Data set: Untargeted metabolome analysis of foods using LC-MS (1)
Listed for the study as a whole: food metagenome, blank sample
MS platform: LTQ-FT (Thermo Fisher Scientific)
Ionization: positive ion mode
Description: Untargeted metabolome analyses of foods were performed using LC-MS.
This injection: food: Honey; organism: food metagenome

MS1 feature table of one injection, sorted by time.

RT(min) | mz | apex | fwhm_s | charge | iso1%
37.47 | 690.545 | 2.1e4 | 14 | - | -
37.47 | 187.133 | 1.8e4 | 12 | - | -
37.50 | 552.430 | 1.5e4 | 11 | - | -
37.53 | 605.270 | 3.3e4 | 21 | 1 | 37
37.53 | 324.217 | 2.0e4 | 12 | 1 | 21
37.53 | 789.172 | 1.7e4 | 30 | - | -
37.56 | 560.223 | 2.5e4 | 16 | 1 | 30
37.56 | 362.196 | 2.2e4 | 16 | - | -
37.56 | 300.108 | 1.4e4 | 13 | - | -
37.59 | 287.139 | 1.4e4 | 7 | - | -
37.62 | 651.249 | 4.5e4 | 117 | - | -
37.62 | 363.165 | 2.5e4 | 22 | 1 | 21
37.62 | 874.223 | 1.6e4 | 9 | 2 | 64
37.65 | 344.134 | 7.9e4 | 17 | 1 | 15
37.65 | 490.200 | 1.5e4 | 14 | - | -
37.65 | 552.448 | 1.4e4 | 23 | - | -
37.68 | 847.550 | 1.8e4 | 18 | - | -
37.68 | 406.207 | 1.6e4 | 21 | - | -
37.68 | 373.183 | 1.4e4 | 17 | - | -
37.71 | 820.206 | 2.6e4 | 16 | - | -
37.74 | 1016.458 | 2.7e4 | 20 | - | -
37.74 | 820.039 | 2.5e4 | 12 | 3 | 120
37.74 | 1016.658 | 2.3e4 | 23 | - | -
37.74 | 1016.859 | 1.8e4 | 23 | - | -
37.78 | 205.142 | 1.8e4 | 13 | - | -
37.78 | 1017.058 | 1.7e4 | 17 | - | -
37.78 | 652.252 | 1.6e4 | 97 | - | -
37.78 | 983.646 | 1.5e4 | 14 | - | -
37.81 | 984.048 | 3.3e4 | 24 | - | -
37.81 | 187.132 | 2.7e4 | 20 | - | -
37.81 | 984.649 | 2.6e4 | 15 | - | -
37.81 | 820.541 | 2.6e4 | 14 | - | -
37.81 | 363.165 | 2.1e4 | 6 | - | -
37.81 | 793.364 | 1.7e4 | 23 | - | -
37.81 | 535.202 | 1.4e4 | 16 | 1 | 34
37.83 | 951.837 | 4.2e4 | 26 | - | -
37.83 | 205.143 | 3.7e4 | 22 | - | -
37.83 | 984.248 | 2.9e4 | 26 | 1 | 15
37.83 | 820.376 | 2.3e4 | 8 | 3 | 92
37.83 | 951.234 | 1.4e4 | 15 | - | -
37.86 | 222.170 | 4.0e4 | 18 | 1 | 11
37.86 | 983.847 | 3.4e4 | 15 | 1 | 52
37.86 | 951.436 | 3.3e4 | 23 | - | -
37.86 | 984.449 | 3.1e4 | 17 | - | -
37.86 | 690.543 | 3.0e4 | 23 | - | -
37.86 | 613.819 | 2.9e4 | 13 | - | -
37.86 | 1016.258 | 1.9e4 | 19 | - | -
37.88 | 409.279 | 4.3e4 | 11 | 1 | 21
37.88 | 187.133 | 3.8e4 | 8 | 1 | 17
37.88 | 952.037 | 2.8e4 | 23 | - | -
37.88 | 222.169 | 2.7e4 | 14 | 1 | 16
37.88 | 789.200 | 2.5e4 | 16 | - | -
37.88 | 552.442 | 2.3e4 | 23 | - | -
37.88 | 793.199 | 2.0e4 | 11 | 3 | 111
37.88 | 571.332 | 1.9e4 | 11 | - | -
37.88 | 424.960 | 1.8e4 | 18 | - | -
37.88 | 394.608 | 1.8e4 | 18 | - | -
37.91 | 384.223 | 2.9e4 | 39 | 1 | 24
37.91 | 690.573 | 2.2e4 | 19 | - | -
37.91 | 398.202 | 1.5e4 | 26 | - | -
37.91 | 552.459 | 1.5e4 | 22 | - | -
37.94 | 627.275 | 5.0e4 | 26 | 1 | 36
37.94 | 393.284 | 3.7e4 | 14 | 1 | 21
37.94 | 704.297 | 3.7e4 | 54 | - | -
37.94 | 153.127 | 3.0e4 | 6 | - | -
37.94 | 261.085 | 2.9e4 | 14 | - | -
37.94 | 417.242 | 2.0e4 | 13 | - | -
37.94 | 1381.046 | 1.6e4 | 24 | - | -
37.94 | 394.602 | 1.4e4 | 11 | - | -
37.97 | 952.235 | 2.2e4 | 21 | - | -
37.97 | 555.337 | 1.9e4 | 13 | 1 | 23
37.97 | 446.196 | 1.8e4 | 13 | - | -
37.97 | 841.123 | 1.6e4 | 52 | - | -
37.99 | 690.561 | 2.8e4 | 14 | - | -
37.99 | 669.260 | 2.7e4 | 132 | - | -
37.99 | 641.255 | 2.5e4 | 19 | 1 | 38
37.99 | 789.215 | 1.8e4 | 14 | - | -
37.99 | 424.964 | 1.4e4 | 15 | - | -
38.02 | 561.194 | 2.8e4 | 223 | - | -
38.02 | 613.862 | 2.4e4 | 10 | - | -
38.02 | 705.300 | 1.6e4 | 25 | - | -
38.02 | 1125.865 | 1.6e4 | 43 | - | -
38.02 | 569.316 | 1.5e4 | 18 | 1 | 51
38.02 | 552.477 | 1.4e4 | 7 | - | -
38.02 | 952.436 | 1.4e4 | 21 | - | -
38.04 | 153.127 | 4.8e4 | 11 | 1 | 11
38.04 | 962.241 | 3.6e4 | 78 | - | -
38.04 | 690.551 | 3.3e4 | 15 | - | -
38.04 | 430.201 | 3.3e4 | 13 | 1 | 23
38.04 | 951.636 | 3.2e4 | 23 | 1 | 28
38.04 | 618.341 | 3.1e4 | 10 | 1 | 37
38.04 | 583.249 | 2.8e4 | 16 | 1 | 31
38.04 | 552.450 | 2.2e4 | 21 | - | -
38.04 | 947.349 | 2.1e4 | 19 | 1 | 55
38.04 | 589.388 | 1.8e4 | 13 | - | -
38.04 | 919.025 | 1.7e4 | 15 | 1 | 41
38.04 | 615.788 | 1.5e4 | 68 | - | -
38.04 | 1104.857 | 1.4e4 | 13 | - | -
38.04 | 302.192 | 1.4e4 | 13 | - | -
38.07 | 377.289 | 6.4e4 | 16 | - | -
